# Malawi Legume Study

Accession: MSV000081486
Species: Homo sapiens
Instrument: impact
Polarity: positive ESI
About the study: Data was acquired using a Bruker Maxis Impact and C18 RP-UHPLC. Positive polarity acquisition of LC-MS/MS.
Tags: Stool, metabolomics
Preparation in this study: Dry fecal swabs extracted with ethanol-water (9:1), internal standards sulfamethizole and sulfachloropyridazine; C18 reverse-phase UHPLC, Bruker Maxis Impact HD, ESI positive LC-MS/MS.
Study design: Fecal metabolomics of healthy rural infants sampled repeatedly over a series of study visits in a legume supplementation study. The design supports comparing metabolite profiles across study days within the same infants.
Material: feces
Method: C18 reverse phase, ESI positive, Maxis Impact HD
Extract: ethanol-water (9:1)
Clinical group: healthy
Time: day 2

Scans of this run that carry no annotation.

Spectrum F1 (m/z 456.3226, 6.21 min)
81.0323(6)|85.0996(9)|101.0516(7)|104.1055(7)|117.0954(13)|127.1479(7)|142.0260(8)|155.0955(9)|171.1195(5)|173.0224(6)|216.0244(7)|246.9940(5)|257.2457(10)|266.2078(7)|271.1123(6)|282.2801(11)|283.2814(12)|285.2421(10)|296.1261(8)|311.8447(6)|313.1529(5)|313.2754(100)|314.2372(5)|314.2754(50)|334.8198(5)|339.1396(10)|341.2975(5)|366.8745(7)|393.2365(17)|410.5038(7)|436.2666(10)|437.0660(7)|437.2919(7)|437.3271(7)|454.1993(6)|454.2934(35)

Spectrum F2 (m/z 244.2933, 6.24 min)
113.1300(12)|131.0025(12)|136.9353(7)|203.0154(14)|204.0147(9)|213.0205(10)|214.1474(12)|231.9348(15)|242.2028(14)|242.2446(12)|242.2823(100)|244.2911(46)

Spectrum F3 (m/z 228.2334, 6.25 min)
82.9440(6)|88.0701(8)|90.9674(6)|104.0443(7)|105.0353(10)|111.0809(9)|116.1077(9)|118.0548(8)|140.9782(7)|148.1178(5)|158.9674(7)|170.0094(8)|172.0802(7)|181.9479(8)|187.0538(9)|209.0593(12)|228.2355(100)

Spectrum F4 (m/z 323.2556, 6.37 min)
99.1115(6)|101.0596(6)|119.0879(7)|125.0926(5)|153.1289(8)|168.9095(5)|171.1150(5)|177.1662(6)|180.0031(8)|193.1963(6)|197.0249(5)|199.1702(9)|246.9965(4)|247.2394(8)|264.1522(7)|277.8597(8)|283.2056(6)|283.2643(16)|295.0250(6)|321.1636(6)|323.2552(100)

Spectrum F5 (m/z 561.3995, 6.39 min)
117.9961(7)|197.0859(6)|201.1099(5)|221.1128(7)|243.1681(4)|305.1404(4)|307.9691(4)|311.1930(4)|313.1480(4)|325.2253(5)|340.2117(4)|363.9149(7)|365.7082(5)|375.2345(4)|391.1880(5)|393.2169(6)|402.3206(4)|403.2227(5)|406.1828(6)|409.1621(7)|417.9907(4)|421.3369(5)|432.8954(4)|444.9855(4)|448.1646(4)|459.2160(8)|463.2227(6)|474.8189(4)|477.2985(5)|511.5595(7)|528.0726(5)|531.2035(4)|544.2687(4)|553.9121(5)|558.2498(4)|561.3964(100)

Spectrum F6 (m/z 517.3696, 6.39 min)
86.0925(5)|104.1094(23)|117.9977(5)|165.1604(3)|175.9574(5)|184.0743(18)|217.1125(4)|228.8615(6)|230.0435(4)|230.1128(4)|260.9101(5)|266.2849(4)|274.0390(4)|285.1140(5)|312.2416(6)|313.2435(7)|323.2259(4)|328.2092(5)|329.2017(4)|339.1749(5)|345.2415(4)|357.2379(6)|363.1708(5)|388.7793(4)|406.0096(4)|413.0020(4)|448.1179(4)|459.2505(8)|460.1671(4)|460.5357(4)|476.9733(5)|514.7849(5)|514.8108(6)|515.2494(4)|515.2800(4)|517.3687(100)

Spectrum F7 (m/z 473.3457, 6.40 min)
82.9510(7)|86.0629(6)|87.0368(6)|117.0931(8)|118.0751(3)|118.0949(3)|141.0915(3)|155.0893(4)|170.0438(4)|175.1342(18)|180.9904(5)|191.0140(4)|221.2270(3)|236.0065(4)|277.2132(8)|320.9997(5)|325.1190(4)|345.2356(4)|346.8761(6)|357.1497(3)|370.8434(4)|375.2378(3)|397.1716(3)|412.8500(3)|415.2538(4)|422.0095(4)|429.1827(4)|457.5363(5)|459.1011(5)|468.9053(4)|470.1541(5)|470.3063(3)|473.3448(100)

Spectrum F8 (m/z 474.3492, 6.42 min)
99.0747(44)|141.0130(28)|145.9987(38)|150.1324(35)|160.0855(65)|167.0688(35)|175.1315(100)|228.8795(29)|233.0708(26)|233.1568(46)|233.9261(26)|250.8887(37)|251.0213(24)|251.0531(25)|291.2218(34)|295.9286(26)|309.2076(25)|313.2809(34)|350.8224(26)|350.8869(25)|367.4285(41)|372.9532(37)|392.1852(32)|397.2295(31)|405.2504(41)|417.2204(31)|419.2278(37)|425.9824(25)|433.2310(72)|434.2227(32)|471.2745(37)|472.2609(29)|472.3946(34)

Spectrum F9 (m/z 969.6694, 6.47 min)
104.1087(5)|115.0774(8)|184.0724(5)|195.1065(6)|198.9649(5)|250.9077(8)|262.0757(10)|302.0085(6)|325.0351(5)|332.9064(5)|343.2231(5)|348.1288(5)|350.8039(7)|427.1947(9)|452.2872(11)|464.7248(5)|476.1737(7)|495.8204(5)|503.2523(8)|531.7937(5)|574.7692(6)|588.7410(5)|616.6897(5)|634.4171(6)|643.0330(5)|680.9852(5)|692.0187(6)|805.6659(6)|813.7250(6)|867.8433(5)|900.5056(6)|951.6877(9)|965.6847(6)|967.0132(11)|967.1888(8)|969.6733(100)

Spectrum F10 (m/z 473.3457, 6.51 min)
87.0417(12)|109.0985(6)|168.0435(7)|171.0529(5)|178.1531(8)|182.9943(10)|233.1792(7)|235.0818(7)|244.9166(8)|262.9613(8)|271.0901(7)|285.2373(10)|297.1763(6)|311.1982(5)|313.2626(7)|344.1602(7)|356.2241(5)|371.2137(7)|389.0500(5)|428.9711(5)|433.1275(5)|435.3155(8)|451.7962(7)|459.2227(7)|471.1383(5)|471.3227(9)|473.3428(100)

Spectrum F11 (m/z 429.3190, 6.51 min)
154.0194(4)|214.9340(5)|215.1264(4)|215.1782(3)|233.0707(3)|235.8862(3)|238.9685(3)|261.0640(4)|349.8973(2)|361.2035(4)|371.1742(6)|389.1619(3)|406.1830(3)|413.6932(3)|426.3443(5)|427.2450(3)|427.3012(3)|429.3172(100)

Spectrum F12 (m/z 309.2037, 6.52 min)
88.0383(9)|111.0451(9)|118.9197(5)|128.9559(7)|136.9153(5)|140.0668(5)|140.0837(10)|169.0878(8)|184.0751(6)|194.8963(8)|208.1071(7)|215.0155(7)|235.1086(6)|253.1214(9)|260.9193(7)|270.0338(10)|285.0528(7)|288.9492(5)|292.8185(9)|293.2606(7)|296.3063(6)|300.8681(8)|307.1668(14)|307.2857(5)|309.2041(100)

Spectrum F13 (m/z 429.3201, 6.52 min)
83.0240(8)|85.0285(12)|133.1005(6)|137.1014(12)|156.9733(6)|168.8560(7)|188.1030(7)|217.1600(5)|226.9549(8)|263.1446(6)|273.1960(9)|288.0265(8)|311.1858(5)|341.2676(7)|342.2296(7)|367.2079(9)|373.3146(8)|375.2222(6)|381.1809(7)|383.2145(5)|389.2213(7)|422.1150(6)|427.1030(6)|427.2204(7)|427.3038(11)|427.3643(16)|429.3214(100)

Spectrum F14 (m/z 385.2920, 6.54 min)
97.0671(6)|109.1009(7)|142.0273(7)|203.0234(5)|207.0342(5)|292.2234(4)|311.0748(8)|336.9267(5)|339.3376(6)|341.2271(6)|357.9963(8)|359.9904(11)|383.1900(5)|385.2945(100)

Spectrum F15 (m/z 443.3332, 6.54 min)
124.0862(3)|132.9800(4)|159.0036(4)|177.0952(5)|186.1206(3)|193.0221(3)|229.0607(4)|253.0791(5)|300.2547(6)|323.1327(3)|337.1971(3)|371.2149(6)|376.2785(3)|387.2313(5)|425.3799(4)|425.7612(5)|426.0257(5)|439.9286(4)|441.2173(7)|441.2990(3)|443.3361(100)

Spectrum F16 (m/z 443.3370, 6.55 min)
85.0334(5)|130.0526(5)|139.1135(4)|146.0620(3)|161.0205(4)|165.0906(3)|178.0146(3)|186.9254(4)|195.1380(5)|215.1378(3)|223.1096(3)|237.0176(4)|253.0845(3)|254.9515(4)|278.8398(3)|296.9030(3)|319.8644(3)|328.9364(3)|340.8599(3)|353.9039(3)|359.2012(3)|361.9338(3)|365.0433(4)|377.2370(3)|397.2278(4)|398.2726(3)|400.0553(3)|402.8659(4)|403.1777(3)|405.1608(6)|408.1591(3)|441.2449(3)|443.3378(100)

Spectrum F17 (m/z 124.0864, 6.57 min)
123.0969(11)|124.0600(3)|124.0884(100)

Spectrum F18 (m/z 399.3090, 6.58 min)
82.8986(3)|85.0308(3)|109.0988(2)|146.0512(2)|157.0355(2)|159.1205(3)|164.9895(2)|184.0747(2)|191.9926(3)|196.0382(3)|199.0719(2)|209.0934(3)|218.2635(2)|248.9171(3)|262.9355(2)|267.0516(3)|272.2735(2)|287.2310(3)|297.2998(4)|309.2489(2)|310.3158(2)|310.9671(2)|314.9415(2)|323.0287(2)|339.2290(2)|341.0123(3)|343.2248(3)|351.6534(3)|357.2395(3)|358.1328(3)|375.7716(2)|376.9993(5)|377.2087(2)|387.0052(3)|397.2888(3)|399.3103(100)

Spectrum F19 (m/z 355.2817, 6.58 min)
90.9782(5)|171.1165(4)|192.0924(3)|243.2065(3)|257.1116(5)|300.1938(5)|325.1230(7)|331.2958(12)|332.2947(7)|335.8385(10)|339.1453(3)|353.2703(4)|355.2788(100)

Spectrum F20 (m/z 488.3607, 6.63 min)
216.9659(8)|231.0885(7)|322.2733(8)|324.8934(6)|335.0076(7)|337.2737(9)|405.1335(7)|429.0664(6)|430.9632(14)|435.1138(6)|437.1842(5)|441.2402(7)|443.2533(6)|443.2914(7)|443.8521(5)|448.0006(10)|458.7902(5)|459.0908(6)|488.3611(100)

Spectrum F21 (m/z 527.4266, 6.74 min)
89.0419(14)|97.1035(10)|106.0479(9)|133.0853(13)|133.1479(12)|134.0903(11)|157.1014(11)|173.0208(12)|173.9952(11)|177.1146(18)|177.1602(11)|184.0737(8)|185.0897(19)|191.0191(9)|222.9536(12)|242.2935(10)|267.2821(13)|269.0447(9)|296.8719(8)|301.0055(9)|327.1999(100)|329.2072(11)|341.3079(96)|342.3229(17)|343.3272(16)|421.2633(11)|422.2720(10)|423.3645(16)|480.2209(9)|506.4111(9)|510.4170(12)|524.8053(13)|525.0512(9)|525.2126(13)|525.3514(50)|525.8628(47)

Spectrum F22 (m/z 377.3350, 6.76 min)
89.0625(56)|107.0713(49)|133.0846(28)|134.0218(32)|162.9623(26)|195.1259(100)|196.1318(24)|203.1776(23)|222.9744(29)|229.1435(32)|264.2043(34)|353.0806(30)|356.7220(26)|369.1729(27)

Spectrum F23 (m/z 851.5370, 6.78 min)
80.9492(18)|141.1278(7)|233.0461(8)|281.0532(6)|320.9263(10)|369.2253(6)|377.2621(13)|409.1746(10)|419.8622(6)|425.1119(6)|447.2521(7)|489.2570(6)|494.9776(6)|497.2121(8)|501.0352(7)|502.3280(6)|539.1582(8)|576.9545(7)|608.8120(8)|610.5006(11)|657.1746(10)|696.9578(7)|704.9366(7)|704.9851(6)|706.8376(10)|784.2043(8)|791.0906(12)|800.0077(6)|801.0316(6)|805.5305(18)|807.5656(17)|809.3712(9)|809.9920(6)|847.4838(6)|847.5897(7)|851.5383(100)

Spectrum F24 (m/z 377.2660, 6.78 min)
89.0605(16)|90.0651(5)|111.0482(9)|121.0877(6)|125.1273(7)|133.0889(13)|151.0877(5)|185.0029(6)|195.1218(21)|196.1254(7)|202.1128(8)|206.9848(11)|250.9700(6)|253.0990(7)|265.9598(5)|293.1887(6)|312.0842(8)|337.2002(7)|359.2494(7)|375.2646(6)|377.2679(100)

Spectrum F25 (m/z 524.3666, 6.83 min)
81.0714(11)|85.1025(5)|88.0398(16)|106.0472(11)|124.9989(15)|133.0866(8)|142.0263(7)|145.1084(8)|165.0572(9)|184.0728(100)|185.0742(7)|243.0448(8)|253.9124(6)|263.0307(7)|272.1763(6)|308.2910(8)|317.1754(6)|327.2015(11)|335.0450(6)|341.3087(46)|342.2475(8)|342.3085(9)|342.9075(7)|353.2885(6)|354.2947(7)|355.2653(8)|397.8892(6)|412.9877(7)|421.2659(14)|435.2761(6)|449.8485(7)|483.2469(6)|506.3477(6)|508.3070(15)|521.2397(9)|524.3711(31)

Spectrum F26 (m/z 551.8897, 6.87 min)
81.0348(33)|103.0978(49)|117.0904(100)|133.0877(39)|157.1024(51)|186.1245(72)|194.1388(67)|203.1107(36)|233.1758(33)|296.2924(29)|301.1416(32)|358.2691(49)|360.2540(45)|369.3461(54)|390.1575(42)|406.9271(32)|461.2808(33)|487.3470(54)|495.3044(33)|503.8693(29)|523.8383(38)|543.3865(38)|548.3759(43)|548.9825(30)|549.2053(51)|551.8935(67)

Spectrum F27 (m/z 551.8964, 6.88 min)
117.0948(35)|123.0845(52)|157.1041(52)|175.1341(57)|184.0756(65)|207.9933(30)|215.1478(45)|247.0094(32)|253.0942(35)|280.2207(48)|333.2092(47)|363.0050(30)|367.0243(30)|369.3258(100)|381.1013(50)|409.0489(28)|429.2754(30)|430.2694(28)|451.3034(50)|487.2045(35)|513.7523(37)|518.8290(32)|529.8707(28)|543.3807(90)|543.5607(43)|548.4963(35)|550.3517(32)|550.3840(33)|551.9046(32)

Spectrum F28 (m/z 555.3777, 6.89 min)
81.0301(7)|117.0927(18)|135.0460(10)|173.0926(10)|178.0242(7)|185.0797(9)|186.1222(13)|196.9818(9)|213.1096(7)|249.1012(6)|261.9210(8)|295.0774(9)|328.8010(7)|366.1512(7)|373.2910(8)|410.9836(7)|429.2545(18)|430.3011(7)|457.1555(6)|471.1353(9)|485.8445(6)|486.1128(6)|511.0877(7)|515.2722(9)|553.2501(13)|553.4876(8)|553.8095(7)|555.3744(100)

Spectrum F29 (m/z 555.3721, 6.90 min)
81.0136(14)|117.0865(20)|130.0853(13)|137.1278(15)|152.0794(18)|175.1093(18)|175.1347(17)|188.0424(18)|196.9037(15)|225.0102(14)|233.1762(20)|236.1403(12)|242.2829(19)|261.9130(15)|315.1483(18)|315.2918(18)|321.2860(17)|337.1105(15)|342.9987(16)|353.2634(12)|421.0920(16)|423.1360(14)|430.2953(19)|430.4099(12)|447.0186(13)|451.9628(17)|473.8984(21)|488.1958(12)|510.0963(16)|540.2850(12)|551.8079(16)|552.3580(13)|553.4023(14)|555.3799(100)

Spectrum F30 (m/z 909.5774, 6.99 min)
87.0453(9)|177.0354(9)|198.8916(6)|207.0045(8)|222.0207(8)|286.9879(9)|299.1523(11)|301.0392(7)|317.0687(16)|329.0890(7)|363.0666(8)|468.9985(7)|497.0502(7)|515.3025(6)|578.8705(9)|582.2662(7)|583.2494(8)|592.9868(8)|603.4067(6)|631.1575(9)|657.3079(9)|728.2461(8)|747.5065(8)|766.1652(8)|833.9118(9)|843.0779(7)|863.5679(10)|864.4489(8)|864.5527(7)|890.6151(10)|905.5367(7)|905.6305(7)|906.6210(7)|906.6909(8)|907.5379(11)|909.5804(100)

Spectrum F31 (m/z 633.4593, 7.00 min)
122.0333(5)|174.9868(4)|197.0544(3)|232.9102(6)|250.9646(3)|293.0711(5)|306.2539(8)|329.1894(5)|331.9496(5)|386.2359(3)|413.1820(4)|437.2309(4)|441.2122(4)|508.9572(4)|548.9369(4)|551.3729(5)|552.2959(4)|578.2427(3)|591.1013(6)|612.4024(6)|624.0158(4)|633.4615(100)

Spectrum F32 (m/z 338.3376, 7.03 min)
85.0674(78)|100.0806(50)|111.1176(57)|129.1381(72)|138.9054(39)|149.1298(39)|153.1668(100)|160.1059(54)|185.1837(39)|189.1522(54)|213.1175(41)|215.1974(35)|237.0351(50)|240.2424(65)|245.9286(67)|250.1506(35)|277.0255(46)|303.2919(41)|308.9011(43)|321.3187(43)|322.3064(50)|331.2159(39)|335.9708(83)

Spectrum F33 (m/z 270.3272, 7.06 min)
85.0332(100)|85.0984(61)|119.0617(53)|131.0850(53)|231.1214(63)|240.1123(45)|254.2444(45)

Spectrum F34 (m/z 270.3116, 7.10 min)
85.1002(12)|103.0613(6)|151.9883(5)|228.2335(4)|231.2447(3)|235.2044(4)|270.3148(100)

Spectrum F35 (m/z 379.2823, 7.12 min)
123.0823(4)|190.0940(5)|215.0250(6)|233.0938(5)|237.1476(7)|261.1884(6)|264.9181(5)|265.1368(5)|328.1108(5)|332.2884(6)|343.1910(10)|344.2011(5)|361.1937(5)|379.2803(100)

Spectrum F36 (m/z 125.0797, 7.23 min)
84.0498(89)|84.9592(100)|100.9516(85)

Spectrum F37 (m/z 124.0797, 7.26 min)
80.0597(100)|83.0596(69)|95.0492(67)|107.0580(45)

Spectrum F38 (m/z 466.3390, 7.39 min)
80.9471(16)|98.9839(18)|109.1051(21)|142.0273(29)|155.0077(16)|177.0569(19)|184.0730(22)|191.1606(20)|192.9434(17)|216.9308(28)|238.8541(15)|239.1521(18)|294.3170(100)|295.3149(42)|299.1551(20)|312.3299(44)|325.3165(35)|327.2053(31)|333.3878(14)|337.1147(18)|362.3040(18)|380.2236(15)|386.9455(16)|392.2837(22)|405.2287(18)|406.8872(15)|423.2781(21)|424.1722(23)|425.9697(18)|431.2018(20)|434.2551(23)|436.7786(32)|448.3125(51)|464.3452(23)|464.3807(29)|464.4618(26)

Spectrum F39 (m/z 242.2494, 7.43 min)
85.1012(12)|97.1035(6)|181.9161(11)|196.0029(7)|202.1286(9)|224.2345(8)|227.1304(8)|236.9286(6)|242.2511(100)

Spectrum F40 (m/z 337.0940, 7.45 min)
82.9462(73)|93.0560(73)|137.1342(50)|251.2352(60)|255.2168(75)|256.1922(100)|263.2737(50)|269.2535(40)|296.1551(85)|313.2175(60)|321.3157(77)|331.2300(60)|331.9742(55)|335.1741(75)|335.2713(55)
